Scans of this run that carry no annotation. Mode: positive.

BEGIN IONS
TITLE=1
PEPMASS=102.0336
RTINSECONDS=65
79.0186 50
81.9986 17
88.0248 100
98.0781 26
END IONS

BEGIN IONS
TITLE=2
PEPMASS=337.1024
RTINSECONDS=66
96.9180 19
140.0614 23
145.1077 27
157.0461 23
168.0386 22
236.9244 20
257.9707 19
326.0262 24
335.2469 22
337.1002 100
END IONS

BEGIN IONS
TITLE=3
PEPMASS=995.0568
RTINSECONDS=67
157.0884 30
299.9234 29
456.9520 22
652.6689 33
726.9202 22
823.7557 22
865.2825 29
922.0071 100
923.0120 70
924.0138 21
END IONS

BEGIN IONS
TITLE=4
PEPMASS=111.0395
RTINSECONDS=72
75.0322 68
78.9636 49
87.0019 58
88.0223 41
99.0109 100
99.9573 32
END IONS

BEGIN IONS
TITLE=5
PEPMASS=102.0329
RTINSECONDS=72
79.0177 74
88.0232 100
90.8629 10
91.0070 10
91.0222 40
97.0303 40
END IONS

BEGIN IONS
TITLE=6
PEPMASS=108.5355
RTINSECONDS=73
77.9985 61
96.0083 63
97.9896 100
98.0151 41
END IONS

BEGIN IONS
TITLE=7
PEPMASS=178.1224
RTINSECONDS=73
97.0610 48
105.0121 30
118.0898 55
118.9392 45
131.9759 31
132.0078 44
145.0504 13
146.9599 25
158.9678 46
178.1187 100
END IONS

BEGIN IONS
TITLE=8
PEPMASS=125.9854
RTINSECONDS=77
84.9591 37
102.0189 41
102.9668 39
107.0611 50
108.0448 100
109.0282 63
END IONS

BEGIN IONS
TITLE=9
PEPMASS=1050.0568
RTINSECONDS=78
129.0502 95
130.0577 34
131.0571 40
132.1174 34
168.8204 34
290.0094 38
675.7277 29
678.0706 34
922.0089 100
1005.9525 51
END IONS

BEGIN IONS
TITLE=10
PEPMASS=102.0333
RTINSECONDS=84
79.0166 100
84.9573 57
87.9254 47
88.0243 86
88.0932 48
89.9557 31
91.0268 75
97.0304 73
99.8917 21
100.0309 81
END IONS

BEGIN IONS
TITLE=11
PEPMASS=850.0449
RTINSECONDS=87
143.0082 30
248.9108 25
255.9855 32
267.0109 30
319.9317 24
355.9544 25
387.0713 35
655.9979 29
807.9954 100
809.0071 56
END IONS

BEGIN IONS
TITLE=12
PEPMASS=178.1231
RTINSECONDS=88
88.0129 22
118.0822 20
119.0498 17
136.0721 25
141.9617 28
154.0562 28
159.0003 23
159.0654 30
161.0977 26
178.1247 100
END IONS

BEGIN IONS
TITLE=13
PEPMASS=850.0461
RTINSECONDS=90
83.0207 33
228.9095 83
236.9674 40
299.9167 35
549.7669 34
621.3543 37
675.9692 51
808.0014 71
808.9827 51
850.0414 100
END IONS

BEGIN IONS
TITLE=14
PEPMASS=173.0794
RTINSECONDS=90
91.9252 81
111.0132 88
114.0879 81
114.1155 100
132.1015 79
150.0290 55
END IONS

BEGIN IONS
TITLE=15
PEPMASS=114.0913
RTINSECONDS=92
96.0823 21
114.0913 100
END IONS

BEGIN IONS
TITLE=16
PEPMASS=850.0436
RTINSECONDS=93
183.0992 20
226.9081 20
281.0016 25
469.9752 23
563.9653 27
666.5978 21
801.8871 21
808.0027 100
808.1533 26
808.9930 44
END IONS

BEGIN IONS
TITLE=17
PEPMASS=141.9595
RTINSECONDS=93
82.0247 58
90.9502 41
97.1003 48
100.0727 65
101.0735 55
107.0489 49
114.8772 54
119.9409 62
125.0985 100
141.9619 60
END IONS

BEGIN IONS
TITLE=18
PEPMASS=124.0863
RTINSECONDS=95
78.9971 26
95.0252 26
100.0368 38
106.9912 30
107.0714 24
124.0870 100
END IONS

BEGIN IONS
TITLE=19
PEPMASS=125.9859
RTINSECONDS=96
84.9585 100
103.0252 38
107.0590 99
125.9868 80
END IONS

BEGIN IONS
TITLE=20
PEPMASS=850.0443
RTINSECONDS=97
190.9498 30
291.9457 26
394.7788 27
552.0018 27
561.9853 37
635.9678 27
807.9987 100
808.0846 39
808.9949 45
850.0487 64
END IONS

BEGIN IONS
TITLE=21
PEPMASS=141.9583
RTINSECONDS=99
83.0986 34
84.0436 100
97.0825 69
101.0694 98
112.9569 100
114.0222 64
125.0955 87
127.0646 51
END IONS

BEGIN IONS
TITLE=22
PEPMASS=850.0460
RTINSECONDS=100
140.0710 16
228.9126 16
337.9497 18
431.9648 15
462.0018 21
510.8265 18
694.9251 15
808.0040 100
810.0153 15
850.0388 66
END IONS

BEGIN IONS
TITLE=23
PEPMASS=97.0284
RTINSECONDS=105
97.0649 100
END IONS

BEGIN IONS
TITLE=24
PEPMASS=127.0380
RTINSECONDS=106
84.9574 76
110.0540 16
120.9815 34
127.0376 100
END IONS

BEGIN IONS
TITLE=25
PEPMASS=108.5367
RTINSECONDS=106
87.0051 10
88.5061 45
89.5038 45
97.2805 11
97.4335 16
98.0152 32
98.5120 100
106.4963 39
END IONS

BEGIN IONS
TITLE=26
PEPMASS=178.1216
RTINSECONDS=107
91.0574 40
119.0477 25
131.9782 25
132.0010 14
150.0137 33
158.0243 38
158.9556 26
178.1199 100
END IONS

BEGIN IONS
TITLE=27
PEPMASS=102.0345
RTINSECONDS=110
79.0157 48
84.9591 44
88.0235 100
88.9892 17
91.0298 42
91.8967 10
97.0261 54
100.0309 51
102.0330 52
END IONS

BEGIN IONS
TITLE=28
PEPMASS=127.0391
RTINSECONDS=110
84.9609 54
127.0410 100
END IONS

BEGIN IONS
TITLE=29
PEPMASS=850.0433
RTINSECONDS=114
244.9220 28
299.9409 30
308.9554 29
319.9425 30
341.9116 30
387.1380 29
508.8426 27
674.9583 27
807.9946 100
808.9919 34
END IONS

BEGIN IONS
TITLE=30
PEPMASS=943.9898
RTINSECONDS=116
107.9639 11
275.1110 11
404.8788 8
563.9616 7
583.8911 9
621.8649 7
697.0280 7
712.0922 9
735.9259 8
943.9882 100
END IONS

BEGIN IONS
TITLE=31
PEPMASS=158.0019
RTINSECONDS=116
99.8639 50
106.9964 46
107.9949 41
115.9534 48
125.0003 49
128.9470 43
135.9446 49
139.0728 45
141.0915 100
146.9648 41
END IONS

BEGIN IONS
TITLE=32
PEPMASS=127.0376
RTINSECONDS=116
84.9591 39
110.0080 30
111.0425 35
127.0383 100
END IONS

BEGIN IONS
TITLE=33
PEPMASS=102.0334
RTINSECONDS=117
79.0166 60
82.9990 55
84.9573 32
88.0233 100
97.0689 33
100.0348 42
END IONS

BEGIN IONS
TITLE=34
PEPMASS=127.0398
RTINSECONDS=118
84.9701 51
127.0377 100
END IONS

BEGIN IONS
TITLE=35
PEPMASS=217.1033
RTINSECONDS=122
83.0823 25
115.9984 23
137.0979 19
144.0824 21
183.1020 68
188.0683 26
189.0155 13
203.0322 16
213.8744 15
217.1058 100
END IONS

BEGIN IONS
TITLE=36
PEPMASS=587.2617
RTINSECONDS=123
201.0552 28
251.1111 37
268.0921 30
312.0835 29
313.1128 100
314.1133 25
450.1848 25
450.6742 29
501.1840 28
587.2574 69
END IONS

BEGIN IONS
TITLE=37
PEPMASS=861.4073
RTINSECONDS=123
183.0430 25
259.0705 25
313.1185 28
329.1056 25
371.1254 33
415.1107 26
502.1841 33
587.2608 100
588.2574 25
631.2045 25
END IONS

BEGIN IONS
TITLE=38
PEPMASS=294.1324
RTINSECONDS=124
101.0614 39
130.0509 63
185.0247 64
221.0903 45
251.1046 41
252.1139 35
268.1101 35
269.1109 38
276.1266 100
287.1278 68
END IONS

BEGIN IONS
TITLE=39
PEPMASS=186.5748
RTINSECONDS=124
83.0859 74
84.0946 99
97.9885 83
117.9376 81
134.0484 73
151.0422 100
165.0399 91
166.0582 91
171.0985 97
174.0598 91
END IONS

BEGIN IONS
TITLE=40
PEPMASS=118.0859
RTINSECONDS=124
96.0102 18
118.0863 100
END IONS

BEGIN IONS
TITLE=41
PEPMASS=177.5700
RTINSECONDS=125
83.0843 16
119.0489 18
134.0530 14
135.1138 13
143.0653 14
148.0536 18
151.0999 15
166.0599 100
175.0316 19
175.0656 30
END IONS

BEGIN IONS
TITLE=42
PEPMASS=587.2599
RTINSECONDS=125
183.0440 57
185.0247 61
269.0797 37
297.1391 71
313.1125 44
373.1029 54
451.1874 49
484.9863 36
501.1821 40
587.2601 100
END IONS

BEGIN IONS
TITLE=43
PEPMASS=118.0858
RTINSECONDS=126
105.9841 11
118.0865 100
END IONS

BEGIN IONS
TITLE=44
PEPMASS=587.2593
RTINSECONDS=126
183.0436 36
185.0275 44
218.0636 32
225.0494 31
297.1461 34
310.1062 36
311.0977 36
313.1105 81
329.1100 34
587.2526 100
END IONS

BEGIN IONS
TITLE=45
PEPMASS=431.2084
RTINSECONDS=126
101.0694 82
129.0668 47
183.0448 51
257.1500 100
271.0903 86
275.1570 56
285.1286 55
285.1689 49
372.0835 47
373.1079 50
END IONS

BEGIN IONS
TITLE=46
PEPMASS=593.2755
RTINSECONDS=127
174.0075 16
191.0398 32
297.1417 45
318.7597 16
319.1206 100
320.1285 30
324.0125 19
439.0713 17
563.4994 21
593.2799 26
END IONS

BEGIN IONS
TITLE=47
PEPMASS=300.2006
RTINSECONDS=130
74.9564 7
87.0422 7
89.0615 8
133.0856 19
134.0876 6
177.1120 11
241.1321 9
283.1736 100
284.1782 32
298.1466 10
END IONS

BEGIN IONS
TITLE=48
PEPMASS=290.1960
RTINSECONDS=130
109.0718 30
110.1061 31
123.0453 32
124.0487 27
139.0389 45
186.0808 23
207.0428 38
207.0624 24
273.0674 24
290.1917 100
END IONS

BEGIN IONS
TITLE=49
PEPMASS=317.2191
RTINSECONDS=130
82.0311 74
111.0782 66
119.0845 78
144.1122 78
149.0600 77
164.9863 66
172.1115 84
205.0311 70
217.0637 99
303.1548 100
END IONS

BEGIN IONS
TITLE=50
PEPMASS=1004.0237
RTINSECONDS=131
86.0934 50
157.0837 52
175.0317 52
282.0555 50
285.1689 46
325.1049 67
448.9105 47
688.8341 53
720.9152 46
943.9890 100
END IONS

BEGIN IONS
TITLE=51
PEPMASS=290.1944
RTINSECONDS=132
99.0413 43
109.0262 45
136.0514 42
139.0448 41
157.0837 30
169.0971 32
192.9080 40
203.1059 33
248.9048 37
290.1967 100
END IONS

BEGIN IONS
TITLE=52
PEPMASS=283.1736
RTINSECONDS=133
89.0586 42
95.0659 44
113.0922 52
123.1139 47
133.0904 100
135.1139 44
141.0562 42
151.1048 44
177.1111 68
195.1203 53
END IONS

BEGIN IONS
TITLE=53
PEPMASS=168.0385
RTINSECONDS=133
83.0823 41
84.9573 34
105.9615 28
109.0673 100
120.0105 36
121.0909 32
123.1183 28
126.9907 34
144.0204 31
151.0376 31
END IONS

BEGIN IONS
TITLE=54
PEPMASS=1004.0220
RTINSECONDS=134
301.1436 20
318.9369 19
426.7540 20
709.7494 18
720.0233 19
725.9509 23
728.2076 20
825.0519 19
943.9878 100
944.9921 41
END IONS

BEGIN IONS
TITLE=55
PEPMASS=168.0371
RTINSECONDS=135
82.0238 20
84.9579 100
118.1125 31
139.0728 32
143.9964 80
144.9546 20
147.0394 39
151.1031 39
155.9669 32
160.0825 34
END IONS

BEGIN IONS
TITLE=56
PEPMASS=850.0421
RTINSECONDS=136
193.9972 30
278.8527 26
317.9260 24
409.9947 23
501.1589 30
638.9692 22
695.9943 24
807.9982 100
809.0133 51
850.0469 42
END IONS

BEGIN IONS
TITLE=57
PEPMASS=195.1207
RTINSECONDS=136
89.0585 50
101.0334 43
109.9601 39
115.0902 44
133.0835 58
135.0191 42
135.0427 100
136.0698 58
151.9857 61
173.9811 45
END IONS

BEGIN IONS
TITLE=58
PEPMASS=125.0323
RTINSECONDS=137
84.9609 100
125.0324 57
END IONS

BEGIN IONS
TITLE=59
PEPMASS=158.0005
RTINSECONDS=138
93.0686 43
96.0863 53
100.0747 55
106.9918 100
125.0016 67
136.0328 30
141.0987 50
141.9596 38
158.0019 92
END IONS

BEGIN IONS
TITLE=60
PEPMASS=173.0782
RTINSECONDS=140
88.0746 28
108.9556 13
112.0819 11
126.1252 23
149.9366 24
150.0112 26
155.1067 22
173.0763 100
END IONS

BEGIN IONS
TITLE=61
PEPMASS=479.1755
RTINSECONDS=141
153.0512 74
183.0651 69
185.0773 100
197.0775 51
209.0769 58
227.0873 90
228.0953 66
251.0876 53
281.1061 80
298.9812 50
END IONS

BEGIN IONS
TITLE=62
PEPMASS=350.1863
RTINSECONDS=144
125.0582 30
140.0687 22
196.0350 30
244.1233 36
255.8205 19
267.1087 23
270.9168 29
291.9833 21
327.0181 19
350.1862 100
END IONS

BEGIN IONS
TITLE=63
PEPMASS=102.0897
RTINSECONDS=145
79.0191 91
85.0269 37
87.0682 22
88.0229 100
88.0373 39
88.0727 16
97.0252 81
100.0488 22
102.0913 66
END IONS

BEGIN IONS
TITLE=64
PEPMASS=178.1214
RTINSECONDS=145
118.0866 41
119.0502 56
141.9524 33
146.9576 16
153.9576 34
178.1251 100
END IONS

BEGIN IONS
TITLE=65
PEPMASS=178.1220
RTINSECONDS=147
86.0528 26
91.0525 39
101.0574 37
119.0477 54
129.0712 35
137.0129 23
162.0049 61
162.0226 50
178.1192 100
END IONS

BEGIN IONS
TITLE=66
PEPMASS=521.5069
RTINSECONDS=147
95.0136 54
106.0250 43
171.0673 40
295.1849 47
377.0547 49
378.9911 40
461.1648 40
507.4849 100
511.5682 43
519.0953 39
END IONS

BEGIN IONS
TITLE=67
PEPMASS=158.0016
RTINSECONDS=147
106.9949 81
116.9294 70
116.9754 100
123.0786 58
140.9499 71
158.0009 67
END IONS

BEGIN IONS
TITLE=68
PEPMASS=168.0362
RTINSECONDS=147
84.9591 64
111.0509 64
125.9868 76
128.0794 58
143.9951 100
150.0632 65
151.0071 71
151.0266 61
151.1059 56
153.0119 79
END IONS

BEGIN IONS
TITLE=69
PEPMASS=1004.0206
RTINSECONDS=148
323.1507 33
374.0422 31
488.5916 35
500.7542 33
832.7155 41
882.1293 30
943.9964 100
944.0859 33
944.9905 43
999.7650 34
END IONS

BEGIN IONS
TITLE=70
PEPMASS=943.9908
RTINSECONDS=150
108.0424 14
178.0956 20
205.0396 17
223.0942 15
291.0882 14
404.1512 18
570.2673 15
675.0616 17
736.9348 14
943.9891 100
END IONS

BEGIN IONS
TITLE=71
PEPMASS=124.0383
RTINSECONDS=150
95.0465 28
100.0328 66
124.0369 100
END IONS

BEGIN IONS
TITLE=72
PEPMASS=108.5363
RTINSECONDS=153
87.0027 100
90.9464 42
97.0337 47
106.0291 54
END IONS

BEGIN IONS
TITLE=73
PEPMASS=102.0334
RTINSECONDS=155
79.5157 28
88.0231 100
90.5242 43
97.2864 13
99.5345 47
100.0322 60
END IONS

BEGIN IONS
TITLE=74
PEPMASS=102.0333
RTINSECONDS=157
79.0176 38
80.0146 36
88.0249 100
88.0429 51
91.0222 27
94.0627 4
END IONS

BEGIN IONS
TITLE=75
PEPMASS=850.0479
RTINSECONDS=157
236.9524 40
371.9655 43
543.9892 42
575.8783 50
693.7471 44
730.8124 38
733.9272 41
808.0011 100
809.0003 42
850.0443 65
END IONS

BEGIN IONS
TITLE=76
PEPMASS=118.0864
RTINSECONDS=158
87.4470 12
118.0850 100
END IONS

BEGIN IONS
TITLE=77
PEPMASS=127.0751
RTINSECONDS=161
84.9599 100
111.0530 17
127.0771 60
END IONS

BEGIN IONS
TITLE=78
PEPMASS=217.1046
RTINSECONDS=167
101.0575 19
111.0458 17
125.0960 18
155.0736 17
156.0714 41
161.1005 17
174.0784 15
189.0922 16
199.0918 15
217.1033 100
END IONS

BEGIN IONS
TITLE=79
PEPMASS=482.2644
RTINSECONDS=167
140.0711 100
176.1170 73
258.8245 78
267.1232 86
267.1511 97
267.7427 68
269.1400 76
337.1064 69
367.1163 88
432.0893 86
END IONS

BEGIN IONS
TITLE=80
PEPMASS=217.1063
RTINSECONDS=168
90.9767 18
111.0468 29
115.0562 14
129.0600 14
147.9885 16
153.1153 13
155.0706 23
159.0807 15
173.0780 37
217.1042 100
END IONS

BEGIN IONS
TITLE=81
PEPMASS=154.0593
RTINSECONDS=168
83.0498 12
116.9338 8
122.8516 12
127.0336 36
127.0512 10
127.0762 7
135.0770 7
136.0398 13
141.0501 10
154.0575 100
END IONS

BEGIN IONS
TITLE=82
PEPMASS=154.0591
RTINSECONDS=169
95.0854 42
109.0615 31
113.9607 36
127.0351 96
128.1065 45
136.0282 32
137.0619 51
141.0480 44
151.0353 35
154.0569 100
END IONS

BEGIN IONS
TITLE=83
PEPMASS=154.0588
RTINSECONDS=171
109.0428 49
121.0450 56
124.0974 100
127.0333 75
140.9523 85
151.0365 74
END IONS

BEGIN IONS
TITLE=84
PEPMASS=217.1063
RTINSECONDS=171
139.1105 21
155.0742 21
169.9486 22
172.0751 22
173.0800 33
183.1046 15
199.0132 22
199.0833 15
215.1322 15
217.1043 100
END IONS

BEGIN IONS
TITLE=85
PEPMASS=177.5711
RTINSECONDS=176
105.0305 86
111.0845 61
113.1071 66
115.0605 87
119.0496 94
126.9661 51
141.0940 85
154.9409 55
154.9682 68
166.0653 100
END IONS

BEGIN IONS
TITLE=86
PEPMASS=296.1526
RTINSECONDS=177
111.0782 20
113.9692 24
121.1018 21
134.0692 22
189.1221 23
193.1317 22
194.9871 19
277.1361 18
279.1784 19
296.1500 100
END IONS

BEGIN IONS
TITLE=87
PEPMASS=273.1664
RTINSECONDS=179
89.0642 22
113.0648 43
139.0425 33
145.1127 30
151.0413 26
195.0787 38
197.1610 29
212.1163 25
260.1340 29
273.1647 100
END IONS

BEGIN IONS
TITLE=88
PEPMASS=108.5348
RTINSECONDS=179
87.0051 31
88.5622 16
97.7634 31
98.5120 100
END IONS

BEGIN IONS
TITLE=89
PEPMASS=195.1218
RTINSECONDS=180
116.9639 100
135.0448 55
135.9609 48
136.0374 82
138.0784 74
153.0661 70
179.0919 66
179.1398 14
193.0930 59
195.1252 59
END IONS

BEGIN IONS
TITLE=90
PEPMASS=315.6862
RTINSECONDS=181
133.0836 77
153.0932 100
161.0626 74
166.0837 88
188.0930 74
232.1304 96
249.1496 64
263.1212 72
300.1617 96
307.1653 74
END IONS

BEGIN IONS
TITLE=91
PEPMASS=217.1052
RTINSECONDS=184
123.9691 22
135.9679 35
154.1181 26
158.0594 31
172.9942 24
199.1030 28
201.1502 26
202.1128 19
212.9946 29
217.1041 100
END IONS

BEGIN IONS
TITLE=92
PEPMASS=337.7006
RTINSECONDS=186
82.0293 61
89.0596 70
166.0836 70
177.1129 60
188.1012 66
210.1240 96
266.3166 100
278.1530 59
301.8584 82
318.1957 58
END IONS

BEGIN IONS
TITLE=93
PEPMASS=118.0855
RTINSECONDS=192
102.0511 9
118.0857 100
END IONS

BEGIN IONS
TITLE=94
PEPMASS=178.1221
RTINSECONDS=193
101.0615 54
118.0889 50
120.0977 39
141.0161 27
146.9601 55
178.1201 100
END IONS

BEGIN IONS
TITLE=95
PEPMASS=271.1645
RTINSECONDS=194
130.0524 66
130.0692 55
147.0741 56
211.1361 49
221.0741 43
237.0106 50
247.0736 46
252.8533 46
254.1382 61
271.1617 100
END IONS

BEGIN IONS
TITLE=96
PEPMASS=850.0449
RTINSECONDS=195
268.9248 23
299.9274 23
351.1110 25
355.1671 23
417.0493 25
600.8494 23
603.2590 36
662.7748 24
807.9985 100
809.0054 35
END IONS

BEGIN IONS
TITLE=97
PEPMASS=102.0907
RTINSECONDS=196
79.0164 48
88.0242 100
91.0261 37
98.0802 8
END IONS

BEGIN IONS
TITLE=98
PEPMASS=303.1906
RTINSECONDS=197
129.0667 43
130.0521 53
147.0831 50
156.1422 73
241.0891 51
248.8422 40
261.0840 66
261.1290 39
284.1126 56
303.1876 100
END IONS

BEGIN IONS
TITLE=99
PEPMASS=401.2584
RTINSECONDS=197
133.0837 100
190.0995 65
197.1276 48
211.1766 52
242.9291 47
249.0492 55
265.1695 63
337.1138 51
365.1954 48
392.7361 53
END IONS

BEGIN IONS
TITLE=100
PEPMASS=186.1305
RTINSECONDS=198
84.9553 45
95.0873 46
143.9609 33
143.9895 35
148.9695 36
163.1142 100
164.1093 37
172.9786 35
175.0791 41
186.1293 34
END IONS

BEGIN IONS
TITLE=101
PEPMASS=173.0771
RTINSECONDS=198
84.9592 32
131.9998 39
148.9889 25
150.0131 91
155.0672 46
173.0775 100
END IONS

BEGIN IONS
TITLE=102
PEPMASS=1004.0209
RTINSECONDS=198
176.9913 19
351.1780 21
383.9183 21
398.9176 24
427.0422 20
522.1529 20
603.0636 19
943.9942 100
944.9999 36
1000.2312 25
END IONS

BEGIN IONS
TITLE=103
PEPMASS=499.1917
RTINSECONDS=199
193.1236 100
263.0858 80
303.1725 80
344.1138 80
347.0109 81
351.1804 80
400.8218 91
422.0984 80
455.5222 95
497.2868 80
END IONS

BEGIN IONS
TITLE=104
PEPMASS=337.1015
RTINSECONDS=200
125.0383 37
156.0714 39
159.0131 41
169.1179 42
174.9556 38
231.0080 32
259.7720 55
301.2028 38
319.2678 35
337.1018 100
END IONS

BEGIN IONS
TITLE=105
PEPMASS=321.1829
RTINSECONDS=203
116.0157 80
162.0209 100
181.0500 37
196.1131 45
209.0789 40
263.0697 37
304.1563 87
304.2118 42
305.1608 37
321.1788 96
END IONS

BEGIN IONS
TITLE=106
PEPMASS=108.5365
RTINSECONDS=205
87.0034 100
98.5113 52
98.7093 12
END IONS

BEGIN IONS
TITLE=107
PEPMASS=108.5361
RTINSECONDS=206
82.0366 51
88.0224 43
98.5110 100
98.7468 18
99.5128 56
END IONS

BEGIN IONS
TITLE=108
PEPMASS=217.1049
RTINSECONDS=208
93.0169 14
97.9897 16
125.0916 13
144.9979 12
155.0771 10
167.0792 11
173.9595 14
178.0587 18
183.1020 12
217.1035 100
END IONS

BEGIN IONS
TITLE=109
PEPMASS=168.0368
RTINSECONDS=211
84.9573 78
89.9633 55
107.0612 59
125.0960 33
125.9880 100
128.0795 46
139.1246 48
150.0633 31
151.0092 50
168.0364 47
END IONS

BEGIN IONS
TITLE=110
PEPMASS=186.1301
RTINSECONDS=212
98.9879 30
135.0540 28
145.1067 30
146.0291 27
162.0086 60
163.1119 100
163.9349 31
164.1165 32
181.9499 30
186.1334 50
END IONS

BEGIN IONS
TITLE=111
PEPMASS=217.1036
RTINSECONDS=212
121.0998 19
173.0780 13
176.9279 19
177.1263 21
188.1312 5
198.1226 13
201.1052 13
206.1087 27
217.1033 100
END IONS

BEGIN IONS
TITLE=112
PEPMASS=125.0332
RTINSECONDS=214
84.9573 41
84.9812 24
122.0224 75
125.0316 100
END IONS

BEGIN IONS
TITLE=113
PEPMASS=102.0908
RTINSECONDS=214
78.9195 7
79.0173 100
79.0732 12
79.9986 8
82.0240 35
82.0672 6
88.0231 69
89.8973 9
90.9559 17
97.0285 50
END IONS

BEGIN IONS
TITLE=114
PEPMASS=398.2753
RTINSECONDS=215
87.0441 57
102.9285 30
103.0752 52
123.0456 37
147.1038 30
175.1159 30
182.1321 37
334.1637 32
381.2370 45
398.2741 100
END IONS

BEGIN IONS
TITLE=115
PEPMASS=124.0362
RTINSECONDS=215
79.0537 100
100.0329 64
105.9370 92
124.0385 93
END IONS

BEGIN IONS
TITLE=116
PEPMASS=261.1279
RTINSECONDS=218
80.9611 35
103.0577 30
125.0582 49
143.9960 80
193.0821 53
201.0882 45
219.1100 49
237.9756 38
245.1432 32
261.1297 100
END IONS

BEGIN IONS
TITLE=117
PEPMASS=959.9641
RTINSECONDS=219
209.0844 28
247.1048 30
269.1724 30
296.1011 32
311.1258 27
409.1060 30
556.0356 32
767.0850 27
940.7318 30
959.9552 100
END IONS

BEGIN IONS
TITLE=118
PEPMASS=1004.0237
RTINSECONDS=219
267.1184 27
435.0030 35
445.2620 39
635.4221 28
647.2474 30
807.3792 27
885.4512 30
942.3055 34
943.9922 100
944.9946 57
END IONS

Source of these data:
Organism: Homo sapiens
MS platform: maXis
Study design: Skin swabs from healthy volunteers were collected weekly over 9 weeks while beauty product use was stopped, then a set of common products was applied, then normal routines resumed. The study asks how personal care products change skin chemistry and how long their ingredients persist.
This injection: treatment: common beauty products applied; method: C18 positive ESI, maXis Q-TOF; time: week 4; clinical group: healthy; material: skin swab, Armpit
Data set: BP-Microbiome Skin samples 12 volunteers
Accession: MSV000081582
